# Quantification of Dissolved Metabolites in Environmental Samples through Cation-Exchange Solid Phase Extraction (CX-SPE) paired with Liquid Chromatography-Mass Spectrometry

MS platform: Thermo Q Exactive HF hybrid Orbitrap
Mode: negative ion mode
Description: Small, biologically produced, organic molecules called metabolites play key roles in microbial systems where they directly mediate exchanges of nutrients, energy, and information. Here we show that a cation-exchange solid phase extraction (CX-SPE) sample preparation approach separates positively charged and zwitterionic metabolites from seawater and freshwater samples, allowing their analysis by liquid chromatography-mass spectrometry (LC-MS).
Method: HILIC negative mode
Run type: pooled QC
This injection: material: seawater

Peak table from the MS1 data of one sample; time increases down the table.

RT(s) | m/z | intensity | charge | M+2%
520 | 258.921 | 5.1e4 | - | -
521 | 61.002 | 1.5e5 | - | -
521 | 61.036 | 8.4e4 | - | -
521 | 152.034 | 3.9e4 | - | -
522 | 150.041 | 1.4e5 | - | -
522 | 153.039 | 1.1e5 | - | -
522 | 125.899 | 5.1e4 | - | -
523 | 180.066 | 2.3e5 | - | -
523 | 212.019 | 6.6e4 | - | -
524 | 173.046 | 3.3e5 | - | -
524 | 158.072 | 3.3e5 | - | -
524 | 210.078 | 3.2e5 | - | -
524 | 204.089 | 3.1e5 | - | -
524 | 191.093 | 3.0e5 | - | -
524 | 137.035 | 3.0e5 | - | -
524 | 104.024 | 2.9e5 | - | -
524 | 78.918 | 2.9e5 | - | -
524 | 116.024 | 2.9e5 | - | -
524 | 146.035 | 2.7e5 | - | -
524 | 80.916 | 2.7e5 | - | -
524 | 151.062 | 2.7e5 | - | -
524 | 203.093 | 2.7e5 | - | -
524 | 135.055 | 2.7e5 | - | -
524 | 230.105 | 2.6e5 | - | -
524 | 243.100 | 2.5e5 | - | -
524 | 111.019 | 2.5e5 | - | -
524 | 139.050 | 2.4e5 | - | -
524 | 152.046 | 2.4e5 | - | -
524 | 239.106 | 2.4e5 | - | -
524 | 72.992 | 2.4e5 | - | -
524 | 161.082 | 2.4e5 | - | -
524 | 158.046 | 2.3e5 | - | -
524 | 191.057 | 2.3e5 | - | -
524 | 96.056 | 2.3e5 | - | -
524 | 63.991 | 2.2e5 | - | -
524 | 67.029 | 2.2e5 | - | -
524 | 176.082 | 2.2e5 | - | -
524 | 205.073 | 2.1e5 | - | -
524 | 188.093 | 2.1e5 | - | -
524 | 93.008 | 2.1e5 | - | -
524 | 169.051 | 2.0e5 | - | -
524 | 165.077 | 2.0e5 | - | -
524 | 164.082 | 2.0e5 | - | -
524 | 211.073 | 1.9e5 | - | -
524 | 146.965 | 1.9e5 | - | -
524 | 89.013 | 1.9e5 | - | -
524 | 94.029 | 1.9e5 | - | -
524 | 188.057 | 1.8e5 | - | -
524 | 237.089 | 1.7e5 | - | -
524 | 199.062 | 1.7e5 | - | -
524 | 159.030 | 1.7e5 | - | -
524 | 226.073 | 1.6e5 | - | -
524 | 217.073 | 1.6e5 | - | -
524 | 200.057 | 1.6e5 | - | -
524 | 88.003 | 1.6e5 | - | -
524 | 201.089 | 1.6e5 | - | -
524 | 112.040 | 1.6e5 | - | -
524 | 180.077 | 1.6e5 | - | -
524 | 138.030 | 1.6e5 | - | -
524 | 151.051 | 1.6e5 | - | -
524 | 224.094 | 1.6e5 | - | -
524 | 110.071 | 1.5e5 | - | -
524 | 150.030 | 1.5e5 | - | -
524 | 188.082 | 1.5e5 | - | -
524 | 215.093 | 1.5e5 | - | -
524 | 242.105 | 1.4e5 | - | -
524 | 154.061 | 1.3e5 | - | -
524 | 117.019 | 1.3e5 | - | -
524 | 142.040 | 1.3e5 | - | -
524 | 100.003 | 1.3e5 | - | -
524 | 139.062 | 1.2e5 | - | -
524 | 115.029 | 1.2e5 | - | -
524 | 231.089 | 1.2e5 | - | -
524 | 84.019 | 1.2e5 | - | -
524 | 143.035 | 1.1e5 | - | -
524 | 98.035 | 1.1e5 | - | -
524 | 146.046 | 1.1e5 | - | -
524 | 187.073 | 1.0e5 | - | -
524 | 165.041 | 1.0e5 | - | -
524 | 155.045 | 9.3e4 | - | -
524 | 126.904 | 8.0e4 | - | -
524 | 117.045 | 7.6e4 | - | -
524 | 112.014 | 6.7e4 | - | -
524 | 79.029 | 6.6e4 | - | -
525 | 119.024 | 3.4e5 | - | -
525 | 160.051 | 3.2e5 | - | -
525 | 149.046 | 3.1e5 | - | -
525 | 134.071 | 3.0e5 | - | -
525 | 139.965 | 2.8e5 | - | -
525 | 125.035 | 2.6e5 | - | -
525 | 164.046 | 2.6e5 | - | -
525 | 94.040 | 2.1e5 | - | -
525 | 162.078 | 2.1e5 | - | -
525 | 156.056 | 2.0e5 | - | -
525 | 113.035 | 2.0e5 | - | -
525 | 149.083 | 1.7e5 | - | -
525 | 140.046 | 1.7e5 | - | -
525 | 114.019 | 1.6e5 | - | -
525 | 127.050 | 1.5e5 | - | -
525 | 251.105 | 1.4e5 | - | -
525 | 96.008 | 1.3e5 | - | -
525 | 346.872 | 1.3e5 | - | -
525 | 110.024 | 1.2e5 | - | -
525 | 123.019 | 1.1e5 | - | -
525 | 135.030 | 1.1e5 | - | -
525 | 126.030 | 1.1e5 | - | -
525 | 227.105 | 1.1e5 | - | -
525 | 87.019 | 1.0e5 | - | -
525 | 119.060 | 9.6e4 | - | -
525 | 99.055 | 8.7e4 | - | -
525 | 185.046 | 8.7e4 | - | -
525 | 95.060 | 8.5e4 | - | -
525 | 61.027 | 7.5e4 | - | -
525 | 162.030 | 7.1e4 | - | -
525 | 141.030 | 6.9e4 | - | -
525 | 115.050 | 6.7e4 | - | -
525 | 101.035 | 5.3e4 | - | -
525 | 153.030 | 4.4e4 | - | -
526 | 290.906 | 4.2e4 | - | -
527 | 94.924 | 2.7e5 | - | -
527 | 292.892 | 4.8e4 | - | -
528 | 364.890 | 1.2e5 | - | -
528 | 230.013 | 8.1e4 | - | -
528 | 265.148 | 3.9e4 | - | -
529 | 224.013 | 2.8e5 | - | -
529 | 287.912 | 1.4e5 | - | -
529 | 348.870 | 9.0e4 | - | -
529 | 268.902 | 8.7e4 | - | -
529 | 289.909 | 6.1e4 | - | -
529 | 366.887 | 5.9e4 | - | -
530 | 171.831 | 2.1e5 | - | -
530 | 61.998 | 7.7e4 | - | -
531 | 157.025 | 7.0e4 | - | -
531 | 176.997 | 6.5e4 | - | -
531 | 166.022 | 4.8e4 | - | -
532 | 127.075 | 1.2e5 | - | -
532 | 336.899 | 1.0e5 | - | -
532 | 198.954 | 4.1e4 | - | -
534 | 61.017 | 1.9e5 | - | -
534 | 211.912 | 7.7e4 | - | -
534 | 94.931 | 5.7e4 | - | -
534 | 221.045 | 4.0e4 | - | -
535 | 61.002 | 8.8e4 | - | -
535 | 212.235 | 5.2e4 | - | -
535 | 95.028 | 4.3e4 | - | -
536 | 74.961 | 2.1e5 | - | -
536 | 164.038 | 1.5e5 | - | -
536 | 110.024 | 1.2e5 | - | -
536 | 76.987 | 6.0e4 | - | -
536 | 113.060 | 5.7e4 | - | -
536 | 97.977 | 4.3e4 | - | -
536 | 125.096 | 3.9e4 | - | -
537 | 134.864 | 3.1e5 | - | -
537 | 198.078 | 2.7e5 | - | -
537 | 90.009 | 2.5e5 | - | -
537 | 200.094 | 2.4e5 | - | -
537 | 172.062 | 2.3e5 | - | -
537 | 135.067 | 2.3e5 | - | -
537 | 144.056 | 2.2e5 | - | -
537 | 149.046 | 2.2e5 | - | -
537 | 177.078 | 2.1e5 | - | -
537 | 108.019 | 2.1e5 | - | -
537 | 179.057 | 2.1e5 | - | -
537 | 139.965 | 2.0e5 | - | -
537 | 202.073 | 1.9e5 | - | -
537 | 216.089 | 1.8e5 | - | -
537 | 185.083 | 1.7e5 | - | -
537 | 160.051 | 1.7e5 | - | -
537 | 201.077 | 1.7e5 | - | -
537 | 199.007 | 1.7e5 | - | -
537 | 210.078 | 1.5e5 | - | -
537 | 160.062 | 1.5e5 | - | -
537 | 133.040 | 1.5e5 | - | -
537 | 119.024 | 1.4e5 | - | -
537 | 164.046 | 1.4e5 | - | -
537 | 136.862 | 1.4e5 | - | -
537 | 152.046 | 1.3e5 | - | -
537 | 174.067 | 1.3e5 | - | -
537 | 178.062 | 1.2e5 | - | -
537 | 93.044 | 1.1e5 | - | -
537 | 162.838 | 1.1e5 | - | -
537 | 205.073 | 1.1e5 | - | -
537 | 174.078 | 1.1e5 | - | -
537 | 193.073 | 1.1e5 | - | -
537 | 151.062 | 1.0e5 | - | -
537 | 191.093 | 1.0e5 | - | -
537 | 239.105 | 1.0e5 | - | -
537 | 201.089 | 9.5e4 | - | -
537 | 243.100 | 9.4e4 | - | -
537 | 178.073 | 8.5e4 | - | -
537 | 255.100 | 8.2e4 | - | -
537 | 199.073 | 8.0e4 | - | -
537 | 126.030 | 8.0e4 | - | -
537 | 224.094 | 8.0e4 | - | -
537 | 244.084 | 7.8e4 | - | -
537 | 229.084 | 7.6e4 | - | -
537 | 158.035 | 7.1e4 | - | -
537 | 200.057 | 6.7e4 | - | -
537 | 226.073 | 6.4e4 | - | -
537 | 182.046 | 5.7e4 | - | -
